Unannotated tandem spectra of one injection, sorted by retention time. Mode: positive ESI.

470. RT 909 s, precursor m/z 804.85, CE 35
M/Z	norm. int.
668.91	98
672.86	51
690.31	429
691.10	411
708.21	115
709.11	115
710.82	999
728.53	89
747.00	164
747.81	119
751.38	70
755.99	44
764.37	76
768.94	127
775.15	63
777.78	88
779.05	60
780.24	166
782.27	94
784.40	107
785.55	384
786.32	427
786.93	546
787.61	162
788.43	70
789.74	545
792.04	51
792.73	110

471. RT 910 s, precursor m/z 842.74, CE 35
M/Z	norm. int.
654.98	128
672.96	62
706.97	133
727.26	72
727.95	603
728.77	570
745.73	117
746.81	155
748.02	322
748.84	999
764.47	57
766.34	290
767.13	67
776.36	175
782.38	63
785.46	280
795.93	78
806.67	121
810.02	73
819.54	57
820.64	107
822.05	358
823.88	487
824.74	621
825.80	579
826.77	219
827.83	221
829.53	89

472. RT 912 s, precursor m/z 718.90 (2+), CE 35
M/Z	norm. int.
562.35	226
604.02	44
604.92	63
624.98	227
658.47	201
659.54	42
682.69	50
683.58	54
700.59	999
701.58	212
718.73	50

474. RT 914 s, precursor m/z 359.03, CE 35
M/Z	norm. int.
268.12	50
269.04	128
270.04	173
271.10	66
327.03	66
337.59	47
340.95	999
342.16	46
349.59	61
350.61	114
358.86	88

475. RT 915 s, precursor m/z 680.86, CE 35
M/Z	norm. int.
492.74	51
565.85	58
566.92	65
586.82	999
603.86	128
604.79	73
645.22	53
662.17	206
662.83	195
663.49	127
671.48	92

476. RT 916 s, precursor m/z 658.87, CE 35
M/Z	norm. int.
459.48	112
523.10	69
526.92	59
530.90	61
543.52	119
544.25	93
545.06	999
561.45	101
562.42	125
563.46	81
564.97	544
582.89	81
586.38	50
594.66	74
601.40	108
622.02	80
627.98	67
628.82	65
631.51	53
634.71	49
639.32	50
640.17	261
640.90	539
641.64	304
643.59	80
648.35	111
649.36	219
658.65	72

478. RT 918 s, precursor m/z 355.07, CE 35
M/Z	norm. int.
267.09	999
285.01	168
337.06	41
339.13	55

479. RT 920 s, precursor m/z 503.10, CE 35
M/Z	norm. int.
221.13	91
281.16	999
298.80	64
341.12	120
358.61	43
388.95	63
406.89	55
409.12	125
414.47	56
415.11	222
422.96	48
445.80	74
472.47	143
481.67	70
484.83	544
485.77	107
493.05	196
493.95	296
495.06	41
502.93	101

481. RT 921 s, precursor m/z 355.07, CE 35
M/Z	norm. int.
266.98	999
284.86	183

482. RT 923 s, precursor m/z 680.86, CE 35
M/Z	norm. int.
493.12	44
565.83	78
566.90	166
569.01	52
584.71	46
586.31	273
586.92	999
603.25	60
604.23	114
605.05	42
618.00	61
623.23	49
631.88	48
635.93	41
659.73	51
661.47	41
662.07	155
663.00	462
663.73	115
667.26	61
671.09	96
671.96	66
680.60	41

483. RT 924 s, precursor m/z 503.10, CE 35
M/Z	norm. int.
221.13	93
281.07	999
298.32	83
299.08	41
341.05	139
388.92	69
408.82	151
415.06	286
422.91	52
426.92	41
445.60	62
471.77	71
472.88	89
484.33	115
485.04	445
485.99	114
492.60	55
493.42	290
494.29	163
502.84	67

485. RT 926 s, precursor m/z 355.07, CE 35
M/Z	norm. int.
267.01	999
284.93	161
337.06	50
339.05	47

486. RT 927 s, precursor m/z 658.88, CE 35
M/Z	norm. int.
447.48	107
459.25	121
460.33	62
523.15	70
526.81	68
530.41	60
544.18	308
544.91	999
562.16	371
562.85	106
564.06	78
564.93	512
582.79	70
586.21	87
598.28	89
601.38	122
604.24	72
613.35	58
614.18	65
623.18	166
631.40	89
639.43	140
640.23	853
641.07	597
641.79	204
648.73	155
649.71	210
658.89	157

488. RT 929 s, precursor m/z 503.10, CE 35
M/Z	norm. int.
221.12	90
281.06	999
341.00	129
408.94	190
415.14	341
426.88	49
445.45	46
453.88	72
472.75	51
473.46	66
484.32	133
485.11	520
486.21	76
492.46	61
493.57	320
494.44	109
503.04	75

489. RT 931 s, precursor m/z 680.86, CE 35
M/Z	norm. int.
492.56	45
498.48	69
566.00	61
566.89	138
586.40	264
587.01	999
603.34	64
604.37	175
605.22	56
620.68	45
623.10	54
645.16	62
662.12	320
663.08	399
663.87	85
670.75	58
671.52	144
680.98	57

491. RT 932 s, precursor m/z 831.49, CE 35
M/Z	norm. int.
467.33	74
469.50	103
527.23	75
580.53	72
581.29	198
586.38	123
587.43	140
598.51	239
685.50	169
694.92	134
703.54	145
716.39	116
717.01	736
717.98	95
732.50	72
734.80	128
736.77	405
737.99	92
774.14	77
782.04	79
794.72	89
795.62	82
800.11	71
804.92	199
811.58	85
812.73	840
813.62	999
814.47	95

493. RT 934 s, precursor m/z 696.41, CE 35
M/Z	norm. int.
497.52	65
581.93	54
602.85	45
618.24	44
661.34	105
662.45	101
678.49	959
679.52	999

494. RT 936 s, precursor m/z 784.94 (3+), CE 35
M/Z	norm. int.
600.72	84
648.99	161
653.02	72
670.03	423
670.97	796
688.35	111
689.00	91
690.78	811
705.72	79
708.66	188
709.55	73
720.44	75
722.95	80
724.54	121
727.46	352
736.01	78
739.13	72
746.08	76
749.08	212
754.00	124
754.74	82
756.82	79
760.49	143
765.23	140
766.20	686
766.86	999
767.76	510
784.97	82

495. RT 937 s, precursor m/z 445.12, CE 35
M/Z	norm. int.
293.06	46
309.26	43
316.74	49
331.01	150
340.96	116
347.13	42
350.36	74
351.00	247
355.97	60
371.88	73
381.14	81
384.03	42
387.56	84
399.14	121
400.80	79
409.03	83
422.95	70
425.02	87
426.85	999
427.84	233
429.13	720
435.61	495
436.54	253
444.86	202

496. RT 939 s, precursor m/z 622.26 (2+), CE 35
M/Z	norm. int.
493.47	73
507.91	179
527.90	250
528.91	152
534.77	69
535.45	156
542.55	69
549.43	134
552.40	420
559.29	76
565.25	87
580.54	108
582.60	83
587.12	100
593.89	86
595.22	86
599.34	101
602.18	72
603.40	249
604.25	999
605.04	570
607.43	163
612.33	565
613.34	220
674.42	86
692.41	768
1010.64	85
1097.65	105

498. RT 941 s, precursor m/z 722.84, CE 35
M/Z	norm. int.
481.42	88
515.03	63
586.95	84
608.09	400
609.06	638
628.45	280
629.09	611
637.40	68
645.68	114
646.76	124
651.13	61
659.36	60
662.44	181
663.38	141
665.38	154
677.13	61
686.77	144
690.78	77
700.84	80
702.46	197
703.93	337
704.96	999
707.60	83
710.31	100
712.97	169
713.73	109
714.67	63
722.76	84

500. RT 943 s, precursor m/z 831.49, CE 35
M/Z	norm. int.
356.14	109
469.50	137
476.52	98
509.22	135
527.49	91
580.61	125
581.40	116
587.38	244
598.53	244
604.48	128
685.38	234
694.94	210
703.46	292
716.99	999
732.89	99
734.87	106
736.85	313
737.79	116
773.52	174
782.15	120
788.39	98
794.88	101
795.72	120
811.52	98
812.89	864
813.65	943
814.59	91
816.02	213

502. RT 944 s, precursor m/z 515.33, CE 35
M/Z	norm. int.
158.17	121
175.23	464
214.14	88
225.05	189
242.09	470
257.14	684
271.30	77
274.29	189
324.24	109
325.27	84
341.10	195
367.25	103
368.25	93
385.16	106
400.86	103
421.02	253
457.93	81
465.96	166
480.44	463
481.42	562
484.85	129
496.37	212
496.97	777
497.71	450
498.46	999
504.90	78
505.70	222
506.42	209

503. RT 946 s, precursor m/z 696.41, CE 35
M/Z	norm. int.
497.51	68
582.04	49
601.88	48
602.96	44
618.50	48
661.49	75
662.51	109
677.96	141
678.57	999
679.46	991

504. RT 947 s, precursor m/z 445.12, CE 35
M/Z	norm. int.
331.15	175
341.11	66
350.92	166
365.06	60
372.28	52
387.16	42
387.89	62
401.86	45
414.23	49
422.95	41
426.92	999
427.93	130
429.02	400
434.06	51
435.12	98
435.88	290

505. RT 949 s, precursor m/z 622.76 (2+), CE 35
M/Z	norm. int.
435.28	96
506.06	86
507.93	249
508.93	81
510.50	85
528.05	167
528.87	374
534.29	99
535.30	440
546.01	106
549.07	135
549.73	110
552.30	632
553.39	99
560.05	84
596.17	78
603.75	310
604.38	328
605.04	894
612.68	191
613.56	999
692.46	879
693.49	251
763.48	115
809.33	103
1010.45	111
1097.56	114
1098.55	89

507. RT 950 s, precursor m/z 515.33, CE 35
M/Z	norm. int.
158.29	54
175.10	408
214.06	56
225.13	104
242.07	345
257.19	474
271.27	90
274.20	157
325.33	64
341.31	168
367.27	90
368.36	98
385.40	67
402.33	45
420.44	67
421.07	81
463.40	52
480.41	359
481.48	547
496.43	86
497.16	549
498.34	999
505.80	220

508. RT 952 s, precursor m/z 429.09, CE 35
M/Z	norm. int.
293.09	213
315.07	82
319.07	51
334.95	61
341.06	999
358.59	128
410.44	59
411.14	105
419.50	84

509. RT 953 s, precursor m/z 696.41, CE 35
M/Z	norm. int.
497.54	68
582.03	53
601.74	43
602.78	49
618.42	62
638.92	44
661.50	70
662.53	96
678.00	207
678.70	999
679.63	912
686.90	74

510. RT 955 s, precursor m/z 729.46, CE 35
M/Z	norm. int.
299.20	62
356.36	51
398.11	59
413.26	63
427.25	44
431.34	154
498.58	43
526.54	336
530.44	141
565.38	92
583.51	199
601.41	742
614.92	120
634.89	149
635.96	51
665.54	83
693.49	54
711.46	999
712.65	63
714.02	57
719.63	69

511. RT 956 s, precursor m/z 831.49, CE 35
M/Z	norm. int.
398.19	67
469.48	91
476.35	102
527.36	70
580.44	101
581.29	67
586.53	147
587.47	101
598.61	179
604.48	72
667.61	75
685.62	237
694.80	100
703.52	163
716.33	100
717.08	779
736.93	181
765.27	103
773.76	146
782.01	72
782.76	79
794.60	72
795.54	81
812.19	163
812.92	398
813.73	999
814.62	157
821.31	64

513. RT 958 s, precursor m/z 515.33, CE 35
M/Z	norm. int.
158.03	70
169.19	40
175.11	491
208.12	52
214.08	68
225.17	133
242.08	508
257.15	684
271.31	82
274.28	154
324.29	68
325.32	44
341.18	200
367.21	113
368.29	101
382.33	80
385.28	128
402.37	73
420.65	99
463.40	61
480.39	485
481.41	550
496.57	127
497.27	457
498.33	999
505.92	151

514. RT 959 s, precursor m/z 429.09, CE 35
M/Z	norm. int.
293.03	219
315.15	75
319.00	58
334.97	52
341.02	999
358.00	58
358.72	71
410.19	63
411.02	155
419.58	89

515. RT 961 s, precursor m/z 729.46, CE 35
M/Z	norm. int.
299.14	65
356.30	50
370.08	47
374.38	43
398.10	50
413.42	49
431.35	139
498.42	53
508.51	57
526.51	364
530.37	190
565.61	84
583.56	217
601.54	999
615.19	112
634.79	114
635.79	71
652.54	47
665.50	89
679.94	72
710.12	64
710.90	325
711.57	778
712.59	55
720.01	69

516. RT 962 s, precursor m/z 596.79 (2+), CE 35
M/Z	norm. int.
443.35	54
467.29	125
475.34	177
476.09	55
482.10	103
483.04	148
502.81	139
510.10	80
524.09	195
532.85	87
539.27	122
540.09	54
548.12	64
552.38	50
556.26	174
561.14	66
565.12	999
566.37	63
576.80	57
577.66	100
578.29	348
579.07	545
586.84	131
587.70	404
588.42	190
707.48	91
933.51	78
1046.54	60

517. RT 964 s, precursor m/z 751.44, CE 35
M/Z	norm. int.
623.54	999
637.08	60
732.56	56
733.42	156

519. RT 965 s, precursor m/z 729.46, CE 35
M/Z	norm. int.
299.36	49
398.27	49
413.38	81
431.36	209
498.54	44
508.61	61
512.40	40
526.46	333
530.51	198
565.34	88
583.55	291
601.42	999
615.08	104
634.92	119
665.47	62
671.66	42
679.84	63
693.54	85
710.82	236
711.50	897
712.59	62
720.09	82

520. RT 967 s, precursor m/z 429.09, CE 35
M/Z	norm. int.
293.03	210
314.96	88
319.11	64
335.01	57
341.07	999
358.66	107
410.27	50
410.99	153
419.56	96

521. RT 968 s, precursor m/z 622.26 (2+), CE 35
M/Z	norm. int.
381.30	100
435.22	94
464.41	89
481.50	77
494.45	126
507.96	80
527.95	85
528.84	102
535.30	211
548.31	120
549.26	101
552.51	310
564.46	111
578.24	94
586.15	88
587.16	95
589.41	85
590.68	112
595.35	74
603.37	452
604.30	999
605.15	198
607.09	78
611.61	135
612.40	424
613.29	659
692.50	695
1097.55	92

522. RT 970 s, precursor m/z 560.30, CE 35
M/Z	norm. int.
275.24	312
301.24	97
368.13	80
386.24	96
390.36	84
414.41	95
440.25	85
446.21	79
465.99	81
466.92	94
479.33	83
480.54	48
499.40	999
500.34	298
501.87	51
502.92	83
511.11	101
515.77	49
517.51	52
524.33	70
525.43	125
539.37	64
541.17	202
542.06	551
542.91	344
550.19	172
550.99	318
551.78	96

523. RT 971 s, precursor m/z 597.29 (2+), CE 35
M/Z	norm. int.
443.59	112
467.02	77
467.95	75
475.55	351
482.91	162
491.93	60
502.90	124
510.00	119
524.17	212
532.99	129
539.99	201
544.58	62
549.02	54
555.64	89
556.32	103
561.01	117
565.09	999
566.02	119
574.86	57
578.03	55
578.79	499
579.51	315
580.38	116
587.24	181
587.96	321
588.66	362
707.46	94
1046.55	82

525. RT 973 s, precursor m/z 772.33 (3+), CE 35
M/Z	norm. int.
657.77	130
678.63	243
701.30	207
709.88	400
710.66	275
718.97	553
727.50	196
735.57	451
747.67	206
752.11	180
752.81	138
753.90	243
754.74	999
755.63	198
758.40	187
760.63	980
795.17	148
810.71	128
819.65	141
822.51	223
876.34	166
879.61	677
939.63	196
948.67	150
992.24	173
1076.23	358
1085.10	321
1085.74	155

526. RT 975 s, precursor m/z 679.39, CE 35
M/Z	norm. int.
212.15	40
226.19	217
272.27	84
366.33	42
394.42	85
463.38	100
480.41	70
487.48	75
496.70	45
497.38	258
505.43	74
522.53	98
523.51	128
564.84	42
584.87	130
617.49	53
618.49	41
619.54	159
643.46	48
644.64	66
645.50	221
659.92	44
660.87	159
661.68	315
662.51	999

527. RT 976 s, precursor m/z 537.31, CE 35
M/Z	norm. int.
381.34	219
442.97	44
476.76	59
477.45	424
518.65	144
519.41	999
520.52	49
527.99	55

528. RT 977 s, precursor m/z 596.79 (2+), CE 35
M/Z	norm. int.
466.99	95
475.25	228
476.08	102
481.90	97
483.05	133
501.13	132
503.08	137
509.70	101
523.84	189
533.11	180
539.86	89
544.55	63
547.56	85
552.97	62
556.23	162
560.68	72
561.50	91
564.45	109
565.14	999
577.98	260
578.78	661
579.60	269
585.95	95
587.04	284
587.84	344
588.65	240
707.57	121
1046.52	104

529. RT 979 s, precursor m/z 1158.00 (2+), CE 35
M/Z	norm. int.
684.41	95
1043.19	142
1063.48	46
1099.58	44
1104.01	46
1118.64	176
1127.75	244
1134.08	56
1136.67	999
1138.93	85
1139.71	210
1140.56	222
1588.95	185

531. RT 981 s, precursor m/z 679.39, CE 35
M/Z	norm. int.
212.16	57
226.17	231
272.23	92
394.34	76
463.37	111
480.42	75
487.39	100
497.43	282
505.39	61
522.46	88
523.43	103
584.88	82
617.55	48
619.53	156
644.71	62
645.60	221
660.75	117
661.71	355
662.52	999

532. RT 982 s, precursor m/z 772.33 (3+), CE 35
M/Z	norm. int.
420.42	134
520.45	126
637.34	118
657.69	152
678.59	396
701.32	209
710.24	638
718.98	477
735.47	467
736.53	118
738.43	118
747.61	154
752.01	272
753.93	290
754.61	702
755.51	338
758.26	353
760.62	999
810.66	149
819.60	114
822.63	170
879.56	644
880.60	127
948.70	210
992.27	164
1076.15	258
1085.07	217
1085.68	192

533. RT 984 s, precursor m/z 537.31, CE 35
M/Z	norm. int.
381.27	227
476.72	63
477.41	417
518.76	153
519.43	999
520.41	58
528.04	48

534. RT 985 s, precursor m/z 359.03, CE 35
M/Z	norm. int.
268.03	45
269.00	126
270.05	142
270.96	66
279.05	41
327.07	52
329.16	65
329.91	41
340.87	999
342.06	84
350.13	161
350.92	53
359.03	59

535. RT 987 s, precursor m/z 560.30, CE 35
M/Z	norm. int.
275.26	268
301.14	61
368.15	85
369.18	68
386.28	81
390.26	106
414.21	67
440.29	135
465.89	45
466.91	49
479.21	70
499.34	999
500.42	300
502.74	76
510.52	47
511.33	42
517.42	58
524.35	47
525.45	118
539.32	44
540.30	49
541.36	207
542.39	535
549.48	47
550.46	129
551.38	135

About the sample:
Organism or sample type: Homo sapiens
MS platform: Thermo LTQ XL
Study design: In-gel proteomic characterization of pooled exercise-induced sweat to deepen coverage of the sweat protein content. Pooled sweat was separated on two SDS-PAGE gels with different loading (peptide-based vs protein-based), and gel slices were analysed.
Treatment: exercise on treadmill
Fraction: gel slice L
Method: gel loaded with 2ug_Protein
Material: sweat
Sample: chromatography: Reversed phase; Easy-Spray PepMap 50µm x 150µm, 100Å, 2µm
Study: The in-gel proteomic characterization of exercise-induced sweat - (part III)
